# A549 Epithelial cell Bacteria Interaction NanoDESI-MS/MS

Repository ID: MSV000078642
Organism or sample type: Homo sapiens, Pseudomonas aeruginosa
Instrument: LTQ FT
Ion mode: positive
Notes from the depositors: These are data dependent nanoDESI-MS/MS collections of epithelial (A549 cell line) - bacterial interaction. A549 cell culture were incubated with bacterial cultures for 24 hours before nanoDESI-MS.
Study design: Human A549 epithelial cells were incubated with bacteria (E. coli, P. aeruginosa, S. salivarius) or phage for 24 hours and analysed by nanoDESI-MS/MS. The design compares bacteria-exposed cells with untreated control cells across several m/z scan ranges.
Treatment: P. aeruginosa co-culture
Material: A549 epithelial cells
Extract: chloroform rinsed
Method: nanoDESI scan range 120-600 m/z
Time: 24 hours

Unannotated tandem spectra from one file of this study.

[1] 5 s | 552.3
strong (>30%): 439.1
medium (5-30%): 440.1 455.1 534.1 535.1
weak (<5%): 438.2 533.1

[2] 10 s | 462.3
strong (>30%): 445.1
medium (5-30%): 244.0 334.1 347.1 348.1 349.1 364.1 365.1 366.1 398.1 417.1 443.1 444.1 446.1
weak (<5%): 218.9 226.0 316.0 418.1

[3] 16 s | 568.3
strong (>30%): 455.1 471.1 550.1 551.1
medium (5-30%): 385.1 398.1 425.1 439.1 453.1 454.1 456.1 468.1 472.1 523.1 524.1 525.1 549.1 552.1

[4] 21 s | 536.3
strong (>30%): 439.1
medium (5-30%): 291.1 292.0 420.1 421.1 422.1 423.1 438.2 440.1 492.1 493.1 517.1 518.1 519.1 520.1
weak (<5%): 393.1 408.1 471.1

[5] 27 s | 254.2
strong (>30%): 194.0 194.9 235.0 237.0
medium (5-30%): 212.0 219.9 235.9

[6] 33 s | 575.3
strong (>30%): 273.0 462.2 557.1 558.2
medium (5-30%): 347.1 348.1 429.1 447.2 459.1 461.2 463.1 479.1 512.2 528.1 530.2 531.2 556.1 559.2

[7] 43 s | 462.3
strong (>30%): 348.1 398.1 445.1
medium (5-30%): 244.0 334.1 347.1 349.1 364.1 365.1 366.1 399.1 417.1 418.1 443.1 444.1 446.1
weak (<5%): 226.0 316.0

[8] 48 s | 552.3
strong (>30%): 439.1
medium (5-30%): 440.1 455.1 534.1 535.1
weak (<5%): 324.0 438.2 533.1

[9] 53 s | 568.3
strong (>30%): 455.1 471.1 550.1 551.1
medium (5-30%): 385.1 398.1 425.1 439.1 453.1 454.2 456.1 468.1 472.1 523.2 524.2 525.1 549.1 552.1

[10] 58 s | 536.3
strong (>30%): 439.1
medium (5-30%): 291.0 292.0 420.1 421.1 422.1 423.1 438.2 440.1 492.1 493.1 517.1 518.1 519.1 520.1
weak (<5%): 393.1 408.1 471.1

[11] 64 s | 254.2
strong (>30%): 194.0 194.9 234.9 237.0
medium (5-30%): 195.9 212.0 219.9 236.0 237.9

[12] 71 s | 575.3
strong (>30%): 273.0 462.1 557.1 558.1
medium (5-30%): 347.1 348.1 429.1 447.2 459.1 460.2 461.1 463.1 479.1 512.2 530.2 531.2 556.1 559.1

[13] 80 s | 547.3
strong (>30%): 419.1 530.1
medium (5-30%): 420.1 449.2 450.2 457.0 459.1 502.1 528.1 529.1 531.1
weak (<5%): 401.1 418.1 431.1 448.1 458.1 503.1 504.1

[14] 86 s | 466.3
strong (>30%): 449.1
medium (5-30%): 320.1 338.1 368.0 421.1 422.1 435.1 436.1 447.1 448.1 450.0
weak (<5%): 339.0 350.1 369.1 379.1

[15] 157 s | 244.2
strong (>30%): 146.9 226.0 226.9
medium (5-30%): 128.9 180.9 228.0
weak (<5%): 129.8 147.9 199.0 217.1 224.9

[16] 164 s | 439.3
strong (>30%): 342.1
medium (5-30%): 244.1 296.0 324.0 325.0 343.0 382.1 420.1 421.0 422.1
weak (<5%): 194.9 285.1 341.1 369.2 395.1 423.1

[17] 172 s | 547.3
strong (>30%): 419.1 449.2 530.1
medium (5-30%): 403.2 420.1 431.2 435.2 448.1 450.1 457.1 465.2 502.1 503.2 528.1 529.1 531.1
weak (<5%): 459.2 464.2

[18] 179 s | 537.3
strong (>30%): 439.1
medium (5-30%): 292.1 421.1 423.2 440.1 492.1 518.1 519.1 520.0
weak (<5%): 441.2 493.2

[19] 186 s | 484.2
strong (>30%): 465.1 466.1 467.1
medium (5-30%): 244.1 273.0 274.1 356.1 369.1 370.1 387.2 420.2 421.2 440.2 441.1 468.2
weak (<5%): 159.9 439.2

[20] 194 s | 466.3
strong (>30%): 339.0 368.1 448.1 449.1
medium (5-30%): 338.1 350.1 352.1 369.1 370.1 379.1 421.2 422.2 423.2 435.2 436.2 437.1 447.1 450.1

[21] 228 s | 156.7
strong (>30%): 109.8 111.8
medium (5-30%): 73.8 84.9 96.7 112.9
weak (<5%): 85.9 110.9 127.9 129.8

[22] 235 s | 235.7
strong (>30%): 109.8 137.8 161.9 165.9 206.9
medium (5-30%): 69.8 117.9 162.9 166.8 189.9 190.9 207.9 216.9 217.9
weak (<5%): 135.9 138.9 192.0 219.0

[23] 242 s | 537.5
strong (>30%): 439.1
medium (5-30%): 292.0 421.1 423.1 440.1 492.1 493.1 518.1 519.1 520.1
weak (<5%): 422.1 441.1 521.2

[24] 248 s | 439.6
strong (>30%): 342.0
medium (5-30%): 244.0 296.0 324.0 325.0 343.0 382.2 420.1 421.1 422.1 423.0
weak (<5%): 194.9 229.0 273.1 285.0 306.0 369.1 379.1

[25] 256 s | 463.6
strong (>30%): 366.1 445.1 446.1
medium (5-30%): 244.1 334.1 335.1 347.0 348.0 349.0 350.1 365.1 367.1 368.1 398.1 399.2 417.1 444.1 447.1

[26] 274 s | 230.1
strong (>30%): 69.8 115.8 182.9 211.9 212.9
medium (5-30%): 70.9 132.9 184.1 186.0 187.0 201.0 210.9
weak (<5%): 132.0 159.0 185.0 203.0 213.9

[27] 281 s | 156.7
strong (>30%): 109.8 111.8
medium (5-30%): 73.9 84.9 85.9 110.9 112.9 129.8
weak (<5%): 96.7 113.9 127.9 128.9 137.9 138.9 139.9

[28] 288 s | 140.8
strong (>30%): 73.8 95.8
medium (5-30%): 69.8 96.8 111.9 112.9
weak (<5%): 74.9 113.9 123.9

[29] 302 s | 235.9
strong (>30%): 109.8 137.8 161.9 165.8 206.9
medium (5-30%): 69.9 117.9 139.9 163.0 166.9 189.9 191.0 192.0 207.9 209.0 216.9 217.9 219.0

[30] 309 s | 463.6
strong (>30%): 348.0 366.1 445.1 446.1 447.1
medium (5-30%): 334.1 335.0 349.1 350.1 365.1 367.1 368.0 381.2 398.1 399.1 417.1 418.1 420.2

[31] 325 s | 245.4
strong (>30%): 128.9 146.9 216.9 226.0 226.9 228.0
medium (5-30%): 129.9 147.9 175.0 180.9 201.0 218.0 228.9
weak (<5%): 83.9 182.0 185.0 199.0

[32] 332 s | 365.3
strong (>30%): 202.9 337.1 348.0
medium (5-30%): 153.9 169.0 185.0 204.0 249.0 250.0 251.0 267.0 268.0 294.1 304.9 320.1 321.0 346.0 347.0

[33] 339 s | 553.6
strong (>30%): 439.1
medium (5-30%): 440.1 455.1 456.1 534.2 535.1
weak (<5%): 437.1 441.2 536.1

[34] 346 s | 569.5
strong (>30%): 455.1 471.1
medium (5-30%): 398.1 425.1 453.1 456.1 472.1 473.1 524.2 550.1 551.1 552.1
weak (<5%): 385.2 454.1 457.1 525.1 553.2

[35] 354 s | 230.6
strong (>30%): 211.9 212.9
medium (5-30%): 69.8 70.9 115.9 132.9 158.9 170.9 173.0 184.0 185.0 186.0 187.0 202.0 203.0 214.0
weak (<5%): 116.9 129.0

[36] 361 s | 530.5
strong (>30%): 302.0 441.1 465.1 511.2 512.2 513.2 514.1
medium (5-30%): 229.0 288.1 401.1 414.1 416.2 417.1 442.1 459.2 466.1 486.1 487.2

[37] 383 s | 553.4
strong (>30%): 439.1
medium (5-30%): 440.1 455.1 456.1 534.1 535.1
weak (<5%): 324.1 437.1 441.1 536.1

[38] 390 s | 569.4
strong (>30%): 455.1 471.1
medium (5-30%): 398.2 425.2 453.1 456.1 457.1 472.1 473.1 524.1 550.1 551.2 552.1
weak (<5%): 385.1 426.2 454.1 525.1 553.2

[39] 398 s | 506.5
strong (>30%): 296.0 324.0 370.1 379.1 390.1 407.1 408.1 409.1 442.2 462.1 487.1 488.1 489.1
medium (5-30%): 391.0 392.1 461.1 463.2 490.2

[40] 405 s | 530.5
strong (>30%): 302.0 441.1 465.1 511.1 512.1 513.1
medium (5-30%): 229.0 288.1 333.2 401.2 414.1 416.1 442.1 459.2 466.1 486.1 487.2 514.1

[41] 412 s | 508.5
strong (>30%): 379.1 380.0 490.1 491.1
medium (5-30%): 296.0 370.1 381.0 392.1 394.1 408.1 410.1 411.1 419.1 463.2 464.1 465.2 489.1 492.1

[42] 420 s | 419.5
strong (>30%): 306.0 322.0 330.0 401.1 402.0
medium (5-30%): 290.0 292.1 304.0 305.0 307.0 323.1 331.0 348.1 356.1 376.1 390.2 391.1 403.1

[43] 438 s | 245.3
strong (>30%): 128.9 146.9 216.9 226.0 226.9 227.9
medium (5-30%): 129.9 148.0 174.9 180.9 201.0 218.1 229.0
weak (<5%): 83.9 160.0 199.0

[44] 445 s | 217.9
strong (>30%): 69.8 119.8
medium (5-30%): 70.9 128.9 172.9 174.9 189.0 198.9 199.9 200.9
weak (<5%): 120.9 147.9 156.9 158.9 174.0

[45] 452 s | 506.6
strong (>30%): 296.0 324.0 370.0 379.1 390.1 407.1 408.1 409.1 442.1 488.1 489.1 490.1
medium (5-30%): 391.0 392.1 410.1 462.1 463.2 487.2

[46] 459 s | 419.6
strong (>30%): 306.0 322.0 330.0 401.1 402.0
medium (5-30%): 290.0 292.1 304.1 305.0 307.0 323.0 331.1 348.0 356.0 375.0 376.0 391.0 403.0

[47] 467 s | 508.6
strong (>30%): 379.1 380.0 490.1 491.1 492.1
medium (5-30%): 296.0 361.1 381.1 392.0 394.0 395.1 408.1 410.1 411.1 419.0 464.1 465.1 489.1

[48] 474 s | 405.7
strong (>30%): 292.0
medium (5-30%): 293.0 308.0 361.0 362.1 387.0 388.0 389.0
weak (<5%): 276.0 290.1 307.1

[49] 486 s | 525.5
strong (>30%): 341.1 509.1
medium (5-30%): 323.1 342.1 396.0 397.0 398.0 409.0 425.1 481.1 506.1 507.1 508.1
weak (<5%): 411.2 427.1 462.1 480.1 482.2

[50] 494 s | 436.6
strong (>30%): 419.0
medium (5-30%): 290.1 296.0 308.0 322.0 323.1 324.1 336.1 338.1 339.2 340.1 391.1 392.2 393.1 409.2 417.1 418.1 420.0

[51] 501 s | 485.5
strong (>30%): 244.0 370.0 421.1 466.1 467.1 468.1
medium (5-30%): 226.0 245.0 274.0 356.0 357.1 371.1 420.1 422.2 440.1 441.1 442.2 469.0

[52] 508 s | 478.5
strong (>30%): 460.1 461.0
medium (5-30%): 332.1 349.1 350.1 364.1 365.0 378.0 379.0 380.1 381.1 382.0 408.1 433.1 434.1 435.0 459.2 462.1

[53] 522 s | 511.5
strong (>30%): 382.1 493.0 494.1
medium (5-30%): 383.1 467.1 468.1 482.1 492.2 495.1
weak (<5%): 267.0 466.1

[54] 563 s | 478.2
strong (>30%): 460.1 461.0
medium (5-30%): 349.1 350.1 364.1 378.1 381.1 408.2 433.1 434.1 435.1 448.1 459.0 462.1
weak (<5%): 363.1 365.2 380.1 449.1

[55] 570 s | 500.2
strong (>30%): 436.1 481.1 482.0 483.0
medium (5-30%): 259.1 371.1 372.1 382.0 385.1 386.1 388.2 418.1 435.2 437.1 455.2 456.1 457.1 484.1

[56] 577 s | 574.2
strong (>30%): 273.0 462.1 530.1 555.0 556.1 557.1 558.1
medium (5-30%): 347.1 459.1 460.1 476.1 509.1 512.1 528.2 529.1 531.1 543.1 545.1

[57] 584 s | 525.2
strong (>30%): 396.1 481.1 506.1 507.0 508.0 509.1
medium (5-30%): 341.2 397.1 398.1 409.1 410.0 411.2 425.2 427.1 466.1 480.2 482.1 496.2

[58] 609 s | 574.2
strong (>30%): 273.1 462.2 530.1 555.1 556.1 557.1 558.1
medium (5-30%): 347.1 444.1 459.2 460.1 476.1 512.2 513.2 528.1 529.1 531.1 545.2

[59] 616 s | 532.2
strong (>30%): 513.1 514.1 515.1
medium (5-30%): 342.0 382.1 404.2 474.1 475.1 487.1 488.1 489.1 490.1 496.0 516.2
weak (<5%): 288.0 402.0 403.0 472.9

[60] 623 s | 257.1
strong (>30%): 139.8
medium (5-30%): 142.8 199.9 213.0 237.9 239.0 240.0

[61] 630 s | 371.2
strong (>30%): 254.0
medium (5-30%): 117.9 159.9 180.8 255.0 326.0 327.0 328.0 334.1 352.1 353.0 354.1

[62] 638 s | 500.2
strong (>30%): 481.1 482.0 483.1
medium (5-30%): 259.0 372.0 386.1 456.1 484.2
weak (<5%): 418.2

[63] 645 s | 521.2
strong (>30%): 502.1 503.1 504.1
medium (5-30%): 391.0 392.1 407.1 421.2 423.1 458.1 463.1 476.2 477.3 478.1 492.1 505.2
weak (<5%): 393.2 422.0 425.0
